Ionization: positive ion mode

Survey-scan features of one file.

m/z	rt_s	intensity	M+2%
520.496	1025	2.6e1	-
671.635	1025	2.3e1	-
713.628	1025	1.7e1	-
522.506	1025	3.0e1	-
587.541	1025	2.6e1	-
226.961	1025	2.1e1	-
102.096	1025	2.0e1	-
558.523	1025	1.9e1	-
129.991	1025	1.8e1	-
705.691	1025	1.7e1	-
685.663	1025	1.6e1	-
647.637	1026	3.8e1	-
419.318	1026	2.4e1	-
556.583	1026	2.1e1	-
559.489	1026	1.6e1	-
521.479	1026	1.5e1	-
493.456	1026	1.4e1	-
589.555	1026	3.9e1	-
609.626	1026	3.7e1	-
712.677	1026	2.4e1	-
736.547	1026	2.4e1	-
509.486	1026	1.9e1	-
103.963	1027	2.6e1	-
170.103	1027	1.4e1	-
456.471	1027	1.0e1	-
565.557	1027	3.3e1	-
631.598	1027	3.3e1	-
613.536	1027	2.1e1	-
547.515	1027	2.0e1	-
136.022	1027	1.0e1	-
664.680	1028	4.4e1	-
567.571	1028	3.9e1	-
588.552	1028	3.4e1	-
391.298	1028	2.8e1	-
535.509	1028	2.7e1	-
511.512	1028	1.9e1	-
653.671	1028	1.9e1	-
229.144	1028	1.5e1	-
530.479	1028	1.5e1	-
444.461	1028	1.0e1	-
149.939	1028	1.0e1	-
686.654	1028	3.3e1	-
441.308	1028	3.0e1	-
724.675	1028	2.8e1	-
542.570	1028	2.8e1	-
498.504	1028	1.9e1	-
102.100	1028	1.2e1	-
147.936	1028	1.0e1	-
146.987	1029	4.3e1	-
688.687	1029	4.1e1	-
508.493	1029	3.1e1	-
419.325	1029	3.0e1	-
569.576	1029	2.1e1	-
597.524	1029	1.7e1	-
756.743	1029	1.6e1	-
586.544	1029	3.3e1	-
685.216	1029	2.3e1	-
304.988	1029	1.4e1	-
124.088	1029	1.3e1	-
700.233	1029	1.0e1	-
130.166	1029	6.1e0	-
677.681	1030	3.1e1	-
708.722	1030	2.9e1	-
643.592	1030	2.8e1	-
714.689	1030	2.6e1	-
587.533	1030	2.5e1	-
573.518	1030	2.4e1	-
570.613	1030	2.3e1	-
571.481	1030	2.1e1	-
536.531	1030	4.2e1	-
563.546	1030	3.9e1	-
635.638	1030	3.6e1	-
217.116	1030	2.4e1	-
406.338	1030	1.6e1	-
527.431	1030	1.4e1	-
157.089	1030	1.1e1	-
512.532	1031	3.4e1	-
102.094	1031	2.3e1	-
532.501	1031	2.0e1	-
539.554	1031	2.0e1	-
442.306	1031	9.1e0	-
607.599	1031	4.4e1	-
665.654	1031	3.7e1	-
546.512	1031	3.0e1	-
585.525	1031	2.5e1	-
391.302	1031	2.2e1	-
742.715	1031	1.9e1	-
668.597	1031	1.9e1	-
420.310	1031	1.3e1	-
391.290	1032	3.6e1	-
551.538	1032	3.2e1	-
672.655	1032	3.2e1	-
549.526	1032	3.1e1	-
684.646	1032	2.8e1	-
559.497	1032	2.7e1	-
265.974	1032	2.6e1	-
507.488	1032	1.5e1	-
491.444	1032	1.3e1	-
644.628	1032	4.4e1	-
676.684	1032	4.3e1	-
565.560	1032	4.3e1	-
577.555	1032	3.6e1	-
443.353	1032	3.1e1	-
629.584	1032	2.6e1	-
103.960	1032	2.4e1	-
570.459	1032	2.4e1	-
588.560	1033	4.0e1	-
421.353	1033	2.3e1	-
740.712	1033	1.8e1	-
406.343	1033	1.8e1	-
583.603	1033	2.0e1	-
518.486	1033	1.6e1	-
478.445	1033	1.5e1	-
149.031	1033	1.3e1	-
593.587	1034	4.4e1	-
399.321	1034	4.0e1	-
536.524	1034	3.9e1	-
158.971	1034	2.6e1	-
539.546	1034	2.4e1	-
124.094	1034	1.3e1	-
649.642	1035	4.2e1	-
533.504	1035	2.1e1	-
215.140	1035	1.8e1	-
444.344	1035	1.1e1	-
644.617	1035	3.9e1	-
602.575	1035	3.7e1	-
570.478	1036	3.2e1	-
561.527	1036	3.0e1	-
571.490	1036	2.4e1	-
129.992	1036	2.3e1	-
438.393	1036	1.7e1	-
510.506	1036	3.6e1	-
645.617	1036	3.4e1	-
487.372	1036	3.0e1	-
520.487	1036	2.1e1	-
304.985	1036	1.9e1	-
763.525	1036	1.5e1	-
685.500	1036	9.1e0	-
526.542	1037	3.6e1	-
589.562	1037	3.3e1	-
742.691	1037	1.5e1	-
741.708	1037	1.4e1	-
565.577	1037	3.5e1	-
498.508	1037	2.5e1	-
628.583	1038	3.4e1	-
563.542	1038	3.4e1	-
663.647	1038	3.3e1	-
585.509	1038	2.5e1	-
639.679	1038	2.3e1	-
130.164	1038	6.3e0	-
617.583	1038	4.1e1	-
633.617	1038	3.5e1	-
413.278	1038	3.0e1	-
683.638	1038	2.0e1	-
365.903	1038	1.2e1	-
111.023	1038	9.1e0	-
522.511	1039	4.0e1	-
597.618	1039	2.8e1	-
525.535	1039	2.6e1	-
523.501	1039	2.4e1	-
685.627	1039	2.0e1	-
484.497	1039	1.8e1	-
494.476	1039	1.7e1	-
599.644	1039	1.0e1	-
659.627	1039	3.2e1	-
684.650	1039	2.7e1	-
716.690	1039	2.6e1	-
486.509	1039	1.4e1	-
157.092	1039	7.1e0	-
536.530	1040	3.7e1	-
705.691	1040	2.6e1	-
712.657	1040	1.9e1	-
441.301	1040	1.4e1	-
505.449	1040	1.1e1	-
630.604	1040	4.1e1	-
577.540	1040	3.8e1	-
182.194	1040	3.6e1	-
355.294	1040	2.6e1	-
575.534	1040	2.6e1	-
667.634	1040	2.3e1	-
595.605	1041	4.0e1	-
532.489	1041	2.4e1	-
331.218	1041	1.3e1	-
561.515	1041	3.1e1	-
492.461	1041	2.0e1	-
103.964	1041	1.9e1	-
500.541	1041	1.0e1	-
619.598	1042	4.2e1	-
623.617	1042	3.7e1	-
669.615	1042	2.5e1	-
339.361	1042	2.2e1	-
500.525	1042	1.6e1	-
735.750	1042	1.1e1	-
652.683	1042	4.4e1	-
540.554	1042	3.8e1	-
629.585	1042	2.6e1	-
506.478	1042	2.2e1	-
766.743	1042	1.6e1	-
149.942	1042	1.2e1	-
690.685	1043	3.6e1	-
265.967	1043	3.4e1	-
567.580	1043	3.1e1	-
705.701	1043	1.9e1	-
702.681	1043	4.2e1	-
708.716	1043	3.2e1	-
573.516	1043	2.4e1	-
558.499	1043	2.0e1	-
170.103	1043	1.5e1	-
653.577	1043	1.4e1	-
644.613	1044	4.3e1	-
589.550	1044	4.1e1	-
182.199	1044	4.0e1	-
509.486	1044	2.3e1	-
671.629	1044	2.2e1	-
505.457	1044	1.7e1	-
579.551	1044	4.3e1	-
526.541	1044	3.5e1	-
522.507	1044	3.3e1	-
553.557	1044	3.3e1	-
570.483	1044	2.8e1	-
520.485	1044	2.2e1	-
490.436	1044	2.0e1	-
497.494	1044	1.7e1	-
393.306	1044	1.0e1	-
754.714	1044	9.1e0	-
562.546	1045	3.9e1	-
482.454	1045	3.3e1	-
544.484	1045	1.6e1	-
631.598	1045	3.3e1	-
637.659	1045	3.1e1	-
443.348	1045	2.5e1	-
470.483	1045	1.3e1	-
477.432	1045	7.1e0	-
541.559	1046	2.3e1	-
304.984	1046	1.6e1	-
530.485	1046	1.3e1	-
111.022	1046	8.1e0	-
609.631	1046	3.8e1	-
536.530	1046	3.8e1	-
533.485	1046	2.5e1	-
558.508	1046	1.9e1	-
406.345	1046	1.9e1	-
729.695	1046	1.2e1	-
136.028	1046	1.2e1	-
633.615	1047	3.7e1	-
603.573	1047	3.5e1	-
576.549	1047	4.4e1	-
565.559	1047	3.8e1	-
534.508	1047	3.8e1	-
686.664	1047	3.2e1	-
487.369	1047	2.0e1	-
560.525	1048	3.8e1	-
704.701	1048	3.6e1	-
647.646	1048	3.0e1	-
659.650	1048	2.4e1	-
744.741	1048	2.1e1	-
717.716	1048	2.0e1	-
124.088	1048	1.1e1	-
651.642	1048	3.3e1	-
217.111	1048	2.4e1	-
570.602	1048	2.0e1	-
685.653	1048	1.3e1	-
588.559	1049	4.2e1	-
666.691	1049	3.9e1	-
551.543	1049	3.5e1	-
734.732	1049	2.4e1	-
549.522	1049	2.3e1	-
498.514	1049	2.3e1	-
229.153	1049	2.2e1	-
182.198	1049	4.4e1	-
540.565	1049	3.5e1	-
716.698	1049	2.8e1	-
656.628	1049	2.6e1	-
675.661	1049	2.4e1	-
653.618	1049	2.3e1	-
555.572	1049	1.7e1	-
130.161	1049	6.1e0	-
623.633	1050	3.7e1	-
182.194	1050	3.4e1	-
589.562	1050	3.4e1	-
553.556	1050	2.8e1	-
523.516	1050	2.6e1	-
520.495	1050	2.3e1	-
486.517	1050	1.4e1	-
579.577	1050	4.1e1	-
601.545	1050	3.5e1	-
250.189	1050	1.5e1	-
621.623	1051	4.4e1	-
522.506	1051	3.3e1	-
645.610	1051	3.1e1	-
556.579	1051	2.7e1	-
494.477	1051	2.0e1	-
748.730	1051	1.5e1	-
304.979	1051	1.2e1	-
457.359	1051	8.1e0	-
678.692	1051	4.2e1	-
688.671	1051	3.7e1	-
524.528	1051	3.7e1	-
672.648	1051	3.4e1	-
526.549	1051	3.3e1	-
730.699	1051	2.8e1	-
481.470	1051	1.0e1	-
157.086	1051	7.1e0	-
523.505	1052	3.1e1	-
599.522	1052	2.1e1	-
587.546	1052	2.1e1	-
547.486	1052	1.9e1	-
743.700	1052	1.5e1	-
607.595	1052	4.4e1	-
514.544	1052	1.4e1	-
500.517	1052	1.2e1	-
642.592	1053	3.9e1	-
563.536	1053	3.6e1	-
573.521	1053	3.2e1	-
575.532	1053	2.6e1	-
557.480	1053	1.8e1	-
170.100	1053	1.8e1	-
501.428	1053	1.2e1	-
479.434	1053	6.1e0	-
605.590	1053	4.1e1	-
707.701	1053	2.6e1	-
655.602	1053	2.1e1	-
748.745	1053	1.8e1	-
540.556	1054	4.3e1	-
588.553	1054	3.2e1	-
493.456	1054	1.0e1	-
190.902	1054	9.1e0	-
528.448	1054	6.1e0	-
639.643	1054	2.2e1	-
539.546	1054	2.1e1	-
183.198	1054	1.3e1	-
111.022	1054	6.1e0	-
527.441	1055	1.1e1	-
661.638	1056	3.5e1	-
129.994	1056	3.3e1	-
520.486	1056	3.0e1	-
687.660	1056	2.5e1	-
365.899	1056	1.0e1	-
413.278	1056	3.8e1	-
630.605	1056	3.5e1	-
682.664	1056	3.4e1	-
526.552	1056	2.8e1	-
145.992	1056	2.0e1	-
443.343	1056	1.5e1	-
273.178	1057	4.3e1	-
674.653	1057	4.2e1	-
401.949	1057	3.2e1	-
588.543	1057	3.8e1	-
574.535	1057	3.4e1	-
326.886	1057	2.5e1	-
586.537	1057	2.5e1	-
599.530	1057	2.2e1	-
669.606	1057	2.2e1	-
766.755	1057	1.7e1	-
197.989	1057	1.7e1	-
484.508	1057	1.3e1	-
725.710	1057	9.8e0	-
581.591	1058	3.8e1	-
617.587	1058	3.2e1	-
512.534	1058	2.6e1	-
773.812	1058	2.5e1	-
498.514	1058	2.3e1	-
870.788	1058	2.1e1	-
584.497	1058	2.0e1	-
478.443	1058	1.1e1	-
770.856	1058	4.2e1	-
698.656	1058	3.3e1	-
652.669	1059	4.2e1	-
670.633	1059	3.3e1	-
691.697	1059	2.5e1	-
740.715	1059	1.6e1	-
838.848	1059	3.9e1	-
668.644	1059	3.8e1	-
938.765	1059	2.7e1	-
870.802	1059	1.9e1	-
628.587	1060	3.8e1	-
587.520	1060	3.4e1	-
563.523	1060	3.3e1	-
641.584	1060	3.2e1	-
614.564	1060	2.8e1	-
547.509	1060	2.5e1	-
738.714	1060	1.7e1	-
554.577	1060	4.2e1	-
605.909	1060	3.2e1	-
102.095	1060	1.7e1	-
529.463	1060	1.3e1	-
673.894	1061	2.3e1	-
818.779	1061	1.1e1	-
601.551	1061	3.2e1	-
326.892	1061	2.6e1	-
659.642	1061	2.5e1	-
571.507	1061	2.1e1	-
1042.795	1061	1.6e1	-
555.575	1062	2.5e1	-
741.880	1062	2.5e1	-
558.507	1062	1.8e1	-
708.699	1062	3.5e1	-
504.449	1062	1.8e1	-
492.467	1062	1.6e1	-
630.781	1062	7.1e0	-
